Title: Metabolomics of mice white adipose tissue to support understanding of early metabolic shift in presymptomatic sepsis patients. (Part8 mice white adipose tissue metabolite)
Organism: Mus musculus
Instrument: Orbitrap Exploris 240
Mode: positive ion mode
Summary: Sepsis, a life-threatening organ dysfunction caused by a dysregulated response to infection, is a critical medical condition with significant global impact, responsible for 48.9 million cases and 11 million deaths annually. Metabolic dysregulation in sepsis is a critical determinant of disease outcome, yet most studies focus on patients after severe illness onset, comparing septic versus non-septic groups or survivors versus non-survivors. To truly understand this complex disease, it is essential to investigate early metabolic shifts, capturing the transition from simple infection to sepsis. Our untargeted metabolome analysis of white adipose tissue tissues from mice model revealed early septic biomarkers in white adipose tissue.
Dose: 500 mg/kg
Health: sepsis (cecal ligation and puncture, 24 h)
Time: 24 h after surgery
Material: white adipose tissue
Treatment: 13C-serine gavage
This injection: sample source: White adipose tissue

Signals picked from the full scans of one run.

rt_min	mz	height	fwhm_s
6.94	276.180	1.2e6	3
6.94	690.064	1.0e6	4
6.94	719.925	9.8e5	3
6.94	733.085	9.6e5	3
6.94	702.847	8.9e5	5
6.94	713.028	7.4e5	5
6.94	408.251	6.1e5	3
6.94	738.488	5.9e5	3
6.94	702.197	5.1e5	5
6.94	346.234	4.9e5	6
6.94	726.040	4.4e5	5
6.96	435.260	1.1e6	3
6.96	713.060	8.7e5	5
6.96	742.587	8.2e5	5
6.96	689.421	7.2e5	6
6.96	498.804	6.5e5	3
6.96	667.117	4.5e5	3
6.97	797.451	1.1e6	3
6.97	718.059	5.9e5	5
6.97	668.530	4.8e5	5
6.98	415.292	6.0e5	4
6.99	611.139	8.0e5	3
6.99	247.111	6.3e5	3
6.99	679.119	6.1e5	3
6.99	678.869	3.7e5	3
6.99	622.348	2.4e5	3
7.00	506.296	1.3e6	3
7.00	763.711	1.3e6	3
7.00	902.292	1.3e6	3
7.00	763.786	1.3e6	2
7.00	901.748	1.1e6	3
7.00	610.939	1.1e6	3
7.00	320.207	1.1e6	3
7.00	763.673	1.0e6	3
7.00	902.382	1.0e6	3
7.00	763.927	7.8e5	3
7.00	767.627	6.9e5	3
7.00	831.346	6.5e5	3
7.00	767.473	6.1e5	4
7.00	765.094	5.1e5	3
7.00	903.927	4.7e5	2
7.00	667.245	4.3e5	3
7.00	828.762	3.1e5	3
7.00	699.395	2.6e5	5
7.01	709.018	1.5e6	3
7.01	366.237	1.5e6	3
7.01	826.603	1.5e6	3
7.01	352.166	1.2e6	2
7.01	708.733	1.1e6	3
7.01	709.159	1.1e6	3
7.01	514.372	7.2e5	2
7.01	589.324	6.5e5	3
7.01	724.685	6.0e5	3
7.01	399.260	5.2e5	3
7.01	213.160	5.1e5	3
7.01	828.599	4.7e5	3
7.01	735.411	4.1e5	5
7.01	421.243	3.9e5	3
7.01	277.129	3.8e5	3
7.01	724.256	3.7e5	3
7.01	644.698	2.4e5	3
7.02	390.740	1.5e6	2
7.02	113.060	1.5e6	3
7.02	423.275	8.7e5	3
7.02	227.212	7.5e5	2
7.02	219.123	7.1e5	2
7.02	802.811	5.4e5	3
7.02	783.804	2.8e5	2
7.03	768.088	4.2e5	4
7.03	768.422	2.3e5	3
7.04	376.225	1.4e6	5
7.04	445.288	8.8e5	3
7.04	629.849	5.6e5	3
7.04	739.078	3.3e5	3
7.04	398.208	3.3e5	4
7.04	115.075	2.3e5	8
7.04	123.080	1.9e5	17
7.06	725.078	9.0e5	4
7.06	630.100	8.6e5	3
7.06	276.126	5.6e5	3
7.06	839.464	4.1e5	3
7.06	213.110	3.7e5	3
7.06	158.118	3.7e5	3
7.06	141.091	3.4e5	4
7.06	779.452	2.6e5	3
7.06	222.112	1.7e5	17
7.07	467.302	8.6e5	3
7.07	409.242	8.5e5	3
7.07	559.345	7.5e5	3
7.07	709.121	6.9e5	3
7.07	203.121	5.7e5	3
7.07	709.371	3.7e5	5
7.07	581.324	3.2e5	3
7.07	400.221	3.1e5	4
7.07	366.203	2.9e5	3
7.07	394.198	2.9e5	3
7.07	185.117	2.9e5	9
7.08	378.239	1.1e6	4
7.08	325.222	8.6e5	5
7.08	453.344	3.0e5	3
7.08	347.204	2.3e5	3
7.08	350.207	2.2e5	3
7.08	201.112	1.8e5	4
7.09	605.363	9.8e5	3
7.09	489.315	7.0e5	3
7.09	706.476	4.5e5	3
7.09	847.667	2.7e5	5
7.09	846.265	2.4e5	4
7.09	705.138	2.4e5	3
7.09	769.063	2.3e5	3
7.09	165.091	2.1e5	11
7.10	358.270	1.0e6	7
7.10	605.112	7.4e5	3
7.10	281.184	7.4e5	3
7.10	449.276	5.4e5	4
7.10	770.335	5.0e5	3
7.10	770.517	4.5e5	3
7.10	770.609	4.3e5	4
7.10	847.469	4.2e5	4
7.10	845.966	4.1e5	4
7.10	770.424	3.9e5	5
7.10	706.308	3.8e5	3
7.10	770.879	3.7e5	3
7.10	769.243	3.6e5	3
7.10	819.049	3.5e5	4
7.10	846.169	3.5e5	4
7.10	770.791	3.4e5	3
7.10	380.253	3.3e5	7
7.10	847.368	3.3e5	5
7.10	845.866	3.2e5	3
7.10	806.480	3.1e5	3
7.10	819.149	3.1e5	3
7.10	146.118	2.9e5	9
7.10	706.557	2.9e5	4
7.10	616.388	2.8e5	3
7.10	471.259	2.7e5	3
7.10	819.246	2.7e5	3
7.10	768.175	2.3e5	3
7.10	847.268	2.2e5	5
7.10	769.335	2.2e5	3
7.10	143.107	2.1e5	8
7.10	776.004	2.1e5	3
7.10	772.904	2.1e5	3
7.10	227.175	1.9e5	8
7.10	825.773	1.8e5	4
7.10	769.515	1.7e5	4
7.10	770.973	1.7e5	4
7.11	656.173	7.6e5	3
7.11	656.373	7.5e5	3
7.11	819.964	6.8e5	3
7.11	511.328	6.8e5	3
7.11	245.138	6.8e5	3
7.11	285.131	6.4e5	3
7.11	263.149	6.1e5	3
7.11	663.383	5.8e5	3
7.11	670.581	5.6e5	3
7.11	819.712	5.4e5	3
7.11	655.972	5.0e5	3
7.11	88.021	4.9e5	3
7.11	706.390	4.9e5	4
7.11	670.381	4.8e5	3
7.11	667.030	4.4e5	3
7.11	670.781	4.2e5	3
7.11	837.722	3.8e5	3
7.11	770.701	3.7e5	3
7.11	847.570	3.3e5	3
7.11	770.242	3.2e5	3
7.11	86.096	2.9e5	5
7.11	825.212	2.6e5	3
7.11	380.218	2.3e5	4
7.11	820.770	2.2e5	3
7.11	775.861	2.0e5	5
7.11	772.724	2.0e5	3
7.11	844.790	1.6e5	3
7.12	629.370	8.7e5	3
7.12	656.573	5.0e5	3
7.12	825.464	2.9e5	3
7.12	306.155	2.2e5	6
7.12	744.955	1.6e5	4
7.13	533.341	7.0e5	3
7.13	666.340	5.5e5	3
7.13	698.908	5.2e5	3
7.13	534.328	4.0e5	4
7.13	724.098	2.9e5	3
7.13	798.453	2.4e5	3
7.13	725.845	1.9e5	3
7.13	736.379	1.7e5	3
7.15	219.138	8.1e5	3
7.15	821.458	8.0e5	3
7.15	229.143	6.7e5	3
7.15	548.356	4.8e5	3
7.15	332.197	4.3e5	3
7.15	708.466	4.0e5	4
7.15	301.163	4.0e5	5
7.15	798.201	3.3e5	3
7.15	335.134	3.2e5	3
7.15	687.396	3.1e5	3
7.15	157.086	2.6e5	5
7.15	658.883	1.9e5	5
7.15	373.245	1.7e5	3
